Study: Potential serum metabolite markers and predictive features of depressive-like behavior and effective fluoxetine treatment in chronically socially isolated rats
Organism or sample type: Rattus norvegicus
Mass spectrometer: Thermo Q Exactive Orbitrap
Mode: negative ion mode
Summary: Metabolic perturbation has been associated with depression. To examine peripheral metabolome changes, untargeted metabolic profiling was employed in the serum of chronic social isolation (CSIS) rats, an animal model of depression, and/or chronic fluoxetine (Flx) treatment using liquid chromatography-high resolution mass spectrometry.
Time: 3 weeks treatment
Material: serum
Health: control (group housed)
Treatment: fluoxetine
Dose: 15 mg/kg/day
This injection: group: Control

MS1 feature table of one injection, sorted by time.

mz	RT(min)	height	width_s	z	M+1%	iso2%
508.1645	16.16	2.9e4	13	-	-	-
244.0938	16.16	2.5e4	16	-	-	-
268.0548	16.16	2.5e4	13	-	-	-
408.1124	16.16	2.3e4	16	-	-	-
409.0559	16.16	2.3e4	13	-	-	-
209.9976	16.16	2.2e4	16	-	-	-
315.9662	16.16	2.0e4	13	-	-	-
127.0532	16.16	1.9e4	16	-	-	-
385.0329	16.16	1.2e4	16	-	-	-
176.0449	16.16	1.2e4	16	-	-	-
140.0113	16.16	8.6e3	62	-	-	-
185.0827	16.16	8.3e3	53	-	-	-
89.0167	16.22	5.1e4	56	-	-	-
212.0213	16.22	5.1e4	23	-	-	-
284.0024	16.22	2.6e4	13	-	-	-
112.9905	16.22	2.3e4	33	-	-	-
283.0226	16.22	2.1e4	20	-	-	-
214.0183	16.22	1.4e4	20	-	-	-
89.0433	16.22	1.3e4	16	-	-	-
221.0316	16.22	1.3e4	33	-	-	-
88.9888	16.22	9.5e3	33	-	-	-
124.0164	16.22	9.3e3	79	-	-	-
239.0400	16.27	1.1e5	26	-	-	-
266.0756	16.27	4.8e4	33	-	-	-
248.0511	16.27	3.1e4	16	-	-	-
290.0368	16.27	2.1e4	23	-	-	-
216.1356	16.27	1.6e4	20	-	-	-
243.9580	16.27	1.5e4	23	-	-	-
75.0089	16.33	3.7e5	26	-	-	-
260.1250	16.33	5.4e4	13	-	-	-
66.0097	16.33	5.4e4	356	-	-	-
89.0354	16.33	4.0e4	36	-	-	-
132.8690	16.38	2.8e5	13	-	-	-
146.9671	16.38	2.3e5	13	-	-	-
134.8662	16.38	1.7e5	13	-	-	-
86.0002	16.38	1.4e5	99	-	-	-
155.8752	16.38	1.3e5	13	-	-	-
235.9264	16.38	1.3e5	13	-	-	-
136.8643	16.38	7.8e4	20	-	-	-
157.8731	16.38	6.4e4	13	-	-	-
119.9483	16.38	3.4e4	13	-	-	-
159.8702	16.38	1.4e4	26	-	-	-
112.0054	16.38	1.0e4	129	-	-	-
61.9882	16.43	3.7e5	20	-	-	-
269.0877	16.43	1.3e5	36	-	-	-
89.0341	16.43	5.2e4	49	-	-	-
258.0816	16.43	2.0e4	16	-	-	-
77.0157	16.43	1.5e4	33	-	-	-
580.2785	16.43	1.2e4	33	-	-	-
172.0988	16.43	9.5e3	92	-	-	-
108.0467	16.43	9.0e3	59	-	-	-
201.0387	16.49	3.4e5	16	1	6	-
285.1179	16.49	4.2e4	16	-	-	-
138.0318	16.49	3.1e4	20	-	-	-
238.9498	16.49	1.4e4	16	-	-	-
156.0789	16.54	4.7e5	13	-	-	-
219.1102	16.54	3.8e5	13	-	-	-
241.0921	16.54	3.8e5	16	1	6	-
174.1026	16.54	3.3e5	13	1	20	-
347.2159	16.54	2.5e5	13	-	-	-
182.1099	16.54	2.0e5	13	-	-	-
393.2213	16.54	1.8e5	13	-	-	-
263.1359	16.54	1.0e5	16	-	-	-
229.1183	16.54	8.3e4	13	-	-	-
165.0899	16.54	7.9e4	13	-	-	-
251.1001	16.54	6.8e4	16	-	-	-
182.1159	16.54	6.6e4	13	-	-	-
319.0343	16.54	6.4e4	13	-	-	-
273.0292	16.54	4.9e4	13	-	-	-
209.0816	16.54	4.1e4	13	-	-	-
114.0573	16.54	3.3e4	13	-	-	-
89.0383	16.54	2.2e4	49	-	-	-
137.0912	16.54	1.9e4	16	-	-	-
236.1002	16.54	1.6e4	13	-	-	-
119.0264	16.54	1.4e4	112	-	-	-
204.0485	16.54	1.4e4	20	-	-	-
199.0230	16.54	1.3e4	23	-	-	-
384.9350	16.54	1.3e4	56	-	-	-
118.0172	16.54	1.0e4	40	-	-	-
164.0362	16.54	9.5e3	46	-	-	-
295.1263	16.54	8.0e3	13	-	-	-
75.0089	16.60	3.6e5	56	-	-	-
101.0254	16.60	2.3e5	26	-	-	-
202.1204	16.60	2.0e5	13	-	-	-
280.0913	16.60	7.5e4	10	-	-	-
185.0129	16.60	3.4e4	36	-	-	-
348.1412	16.60	3.1e4	10	-	-	-
146.0259	16.60	9.5e3	92	-	-	-
61.9882	16.65	3.2e5	20	-	-	-
189.1252	16.65	2.9e5	13	-	-	-
236.0655	16.65	1.6e5	13	-	-	-
253.0555	16.65	8.7e4	13	-	-	-
89.0027	16.65	7.7e4	82	-	-	-
169.0762	16.65	4.1e4	13	-	-	-
314.0079	16.65	3.9e4	13	-	-	-
151.0523	16.65	3.1e4	13	-	-	-
226.0370	16.65	2.9e4	10	-	-	-
304.0524	16.65	2.4e4	10	-	-	-
88.0046	16.65	2.1e4	644	-	-	-
335.1571	16.65	1.8e4	26	-	-	-
